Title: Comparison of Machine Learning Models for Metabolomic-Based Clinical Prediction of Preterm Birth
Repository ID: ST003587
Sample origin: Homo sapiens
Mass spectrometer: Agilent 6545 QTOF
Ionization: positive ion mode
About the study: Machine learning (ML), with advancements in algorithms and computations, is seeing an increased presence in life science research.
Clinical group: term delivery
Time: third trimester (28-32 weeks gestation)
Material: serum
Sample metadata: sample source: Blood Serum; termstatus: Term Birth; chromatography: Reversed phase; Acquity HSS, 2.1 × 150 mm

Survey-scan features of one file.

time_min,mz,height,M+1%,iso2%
2.58,222.128,2.9e2,-,-
2.59,92.536,1.4e3,-,-
2.59,118.047,5.3e2,-,-
2.60,91.006,3.6e2,-,-
2.60,112.956,3.5e2,-,-
2.60,124.015,3.3e2,-,-
2.61,199.058,1.5e3,-,-
2.61,130.007,3.4e2,-,-
2.62,224.089,4.2e2,-,-
2.62,184.028,5.5e2,-,-
2.62,173.080,4.9e2,-,-
2.62,87.924,3.2e2,-,-
2.63,181.985,3.0e2,-,-
2.64,203.053,1.2e3,-,-
2.64,123.061,1.1e3,-,-
2.64,90.028,5.5e2,-,-
2.64,158.117,5.9e2,-,-
2.64,88.952,4.0e2,-,-
2.64,187.057,2.9e2,-,-
2.66,90.091,1.2e3,-,-
2.66,285.177,7.3e2,-,-
2.66,155.069,3.6e2,-,-
2.67,114.092,7.0e2,-,-
2.67,216.054,3.1e2,-,-
2.67,211.058,2.5e2,-,-
2.68,106.041,3.4e2,-,-
2.68,112.955,3.1e2,-,-
2.68,69.495,3.8e2,-,-
2.69,125.071,6.3e2,-,-
2.71,187.094,3.7e2,-,-
2.71,194.935,3.6e2,-,-
2.71,130.007,2.9e2,-,-
2.73,67.996,2.8e2,-,-
2.73,142.939,2.7e2,-,-
2.73,173.031,3.4e2,-,-
2.74,186.074,3.4e2,-,-
2.74,178.122,2.7e2,-,-
2.74,124.015,2.5e2,-,-
2.74,217.104,3.2e2,-,-
2.74,88.952,2.5e2,-,-
2.75,177.948,3.3e2,-,-
2.76,139.075,2.8e2,-,-
2.77,120.531,3.7e2,-,-
2.77,91.007,3.7e2,-,-
2.78,205.044,5.9e2,-,-
2.78,261.120,3.5e2,-,-
2.78,334.172,2.8e2,-,-
2.78,140.951,2.7e2,-,-
2.78,137.019,3.6e2,-,-
2.79,194.117,5.2e2,-,-
2.79,164.068,3.5e2,-,-
2.79,299.158,3.3e2,-,-
2.79,224.127,3.3e2,-,-
2.79,69.494,3.2e2,-,-
2.79,139.963,3.0e2,-,-
2.80,168.063,1.5e3,-,-
2.80,321.140,5.8e2,-,-
2.81,202.143,1.2e3,-,-
2.81,130.008,2.6e2,-,-
2.82,185.042,3.0e2,-,-
2.82,192.941,2.7e2,-,-
2.82,177.949,2.9e2,-,-
2.83,185.078,8.7e2,-,-
2.85,245.098,5.9e2,-,-
2.85,207.088,4.6e2,-,-
2.85,123.092,9.4e2,-,-
2.85,229.069,6.1e2,-,-
2.86,147.052,1.1e3,-,-
2.86,164.920,4.4e2,-,-
2.86,171.063,1.5e3,-,-
2.87,244.154,6.8e2,-,-
2.87,215.089,3.9e2,-,-
2.87,197.078,4.6e2,-,-
2.88,167.067,1.1e3,-,-
2.88,224.089,3.8e2,-,-
2.89,319.138,5.2e2,-,-
2.89,211.094,4.5e2,-,-
2.90,200.071,6.1e2,-,-
2.90,130.966,2.5e2,-,-
2.90,139.963,2.4e2,-,-
2.90,173.030,3.0e2,-,-
2.92,102.091,1.0e3,-,-
2.92,209.078,4.6e2,-,-
2.92,194.078,4.8e2,-,-
2.93,243.083,8.9e2,-,-
2.94,195.122,1.6e3,-,-
2.94,279.074,8.2e2,-,-
2.94,219.053,6.8e2,-,-
2.94,106.004,6.0e2,-,-
2.94,305.065,3.9e2,-,-
2.94,194.935,2.4e2,-,-
2.95,117.039,8.3e2,-,-
2.95,257.099,2.9e2,-,-
2.95,164.068,8.0e2,-,-
2.95,273.094,6.3e2,-,-
2.95,178.122,5.0e2,-,-
2.96,125.107,7.5e2,-,-
2.96,180.063,3.4e2,-,-
2.96,268.115,2.7e2,-,-
2.96,181.047,5.6e2,-,-
2.96,155.068,3.7e2,-,-
2.97,116.070,8.5e2,-,-
2.99,228.120,4.0e2,-,-
2.99,211.093,9.1e2,-,-
2.99,144.983,4.4e2,-,-
2.99,253.065,3.7e2,-,-
2.99,122.097,3.6e2,-,-
2.99,87.925,3.1e2,-,-
3.00,245.099,6.5e2,-,-
3.00,197.078,3.2e2,-,-
3.00,437.310,2.9e2,-,-
3.00,305.118,2.7e2,-,-
3.01,185.042,1.3e3,-,-
3.01,173.030,2.5e2,-,-
3.02,213.072,2.9e2,-,-
3.02,173.078,5.1e2,-,-
3.02,289.125,3.8e2,-,-
3.03,147.031,1.3e3,-,-
3.03,232.153,1.2e3,-,-
3.03,226.104,6.1e2,-,-
3.04,170.081,3.6e2,-,-
3.06,167.067,8.3e2,-,-
3.06,268.115,1.4e3,-,-
3.06,176.073,6.6e2,-,-
3.06,130.527,6.2e2,-,-
3.06,192.063,3.3e2,-,-
3.06,130.007,2.7e2,-,-
3.07,171.099,1.6e3,-,-
3.07,185.078,8.1e2,-,-
3.07,151.039,6.1e2,-,-
3.07,257.099,5.7e2,-,-
3.07,431.224,3.6e2,-,-
3.08,229.068,1.5e3,-,-
3.08,376.232,9.9e2,-,-
3.08,183.074,9.4e2,-,-
3.09,166.084,1.5e3,-,-
3.10,259.115,3.7e2,-,-
3.10,173.030,3.1e2,-,-
3.12,69.495,2.5e2,-,-
3.12,192.941,2.4e2,-,-
3.12,263.080,5.1e2,-,-
3.14,219.053,1.2e3,-,-
3.14,87.028,5.0e2,-,-
3.15,224.089,6.0e2,-,-
3.15,199.058,3.8e2,-,-
3.15,224.127,2.7e2,-,-
3.16,332.205,9.0e2,-,-
3.16,183.063,8.5e2,-,-
3.16,107.542,5.7e2,-,-
3.17,213.073,1.2e3,-,-
3.17,227.139,1.2e3,-,-
3.18,258.206,1.3e3,-,-
3.18,100.112,3.2e2,-,-
3.18,242.099,2.8e2,-,-
3.19,195.110,5.3e2,-,-
3.19,130.008,2.9e2,-,-
3.19,243.183,3.2e2,-,-
3.20,287.109,4.9e2,-,-
3.20,146.118,4.7e2,-,-
3.23,277.125,3.2e2,-,-
3.23,319.161,3.3e2,-,-
3.23,115.076,3.0e2,-,-
3.23,122.097,3.0e2,-,-
3.24,215.089,1.2e3,-,-
3.24,208.095,8.6e2,-,-
3.24,268.116,7.4e2,-,-
3.24,143.070,4.9e2,-,-
3.24,165.053,4.5e2,-,-
3.24,237.083,3.5e2,-,-
3.25,165.111,4.3e2,-,-
3.26,261.123,6.6e2,-,-
3.26,112.028,3.5e2,-,-
3.26,305.146,1.1e3,-,-
3.26,276.143,5.5e2,-,-
3.26,144.984,4.0e2,-,-
3.27,257.099,1.1e3,-,-
3.27,185.115,7.7e2,-,-
3.27,140.107,6.9e2,-,-
3.27,220.146,4.5e2,-,-
3.28,189.075,5.5e2,-,-
3.29,323.156,3.2e2,-,-
3.29,173.030,2.7e2,-,-
3.29,130.966,2.4e2,-,-
3.30,250.104,4.5e2,-,-
3.31,181.083,1.6e3,-,-
3.31,209.078,9.5e2,-,-
3.31,178.122,3.1e2,-,-
3.32,191.092,6.8e2,-,-
3.32,225.073,6.5e2,-,-
3.33,199.058,5.8e2,-,-
3.33,287.107,2.9e2,-,-
3.34,195.074,9.7e2,-,-
3.34,243.083,1.2e3,-,-
3.34,182.079,5.3e2,-,-
3.34,173.020,3.6e2,-,-
3.34,151.036,2.9e2,-,-
3.35,247.048,9.9e2,-,-
3.35,139.072,5.6e2,-,-
3.35,267.131,3.5e2,-,-
3.36,167.997,5.6e2,-,-
